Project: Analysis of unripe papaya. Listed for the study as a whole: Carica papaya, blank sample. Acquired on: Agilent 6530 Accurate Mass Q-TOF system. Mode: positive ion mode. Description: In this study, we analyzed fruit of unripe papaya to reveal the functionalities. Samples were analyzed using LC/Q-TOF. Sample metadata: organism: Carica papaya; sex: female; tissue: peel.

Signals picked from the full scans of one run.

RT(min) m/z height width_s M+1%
3.60 154.968 1.3e3 5 -
3.60 193.929 1.2e3 9 -
3.61 112.958 1.9e3 36 -
3.63 114.982 1.8e3 30 -
3.64 116.978 1.3e3 3 -
3.65 129.969 1.3e3 34 -
3.67 175.016 1.3e3 12 -
3.68 193.929 1.2e3 6 -
3.68 186.959 2.0e3 5 -
3.69 249.996 1.6e3 8 -
3.69 99.926 1.3e3 15 -
3.70 191.955 1.5e3 19 -
3.71 100.937 1.3e3 5 -
3.71 116.978 1.2e3 3 -
3.73 137.964 1.2e3 24 -
3.73 126.966 1.2e3 13 -
3.74 100.933 1.4e3 2 -
3.74 186.956 1.7e3 2 -
3.75 98.979 1.8e3 2 -
3.76 139.967 1.8e3 8 -
3.76 156.971 1.3e3 5 -
3.76 172.973 1.4e3 1 -
3.77 186.961 1.7e3 4 -
3.78 140.955 2.2e3 2 -
3.79 116.979 1.3e3 4 -
3.80 176.930 2.1e3 51 -
3.81 193.930 1.2e3 9 -
3.81 146.081 1.3e3 5 -
3.82 142.962 1.9e3 22 -
3.83 98.012 1.3e3 4 -
3.84 156.969 1.3e3 4 -
3.85 172.974 1.7e3 11 -
3.86 98.983 2.5e3 2 -
3.86 176.026 1.4e3 15 -
3.87 143.034 1.2e3 5 -
3.88 142.962 1.9e3 17 -
3.89 959.964 1.7e3 20 -
3.90 140.954 2.6e3 36 -
3.90 100.937 1.3e3 3 -
3.91 139.965 1.8e3 7 -
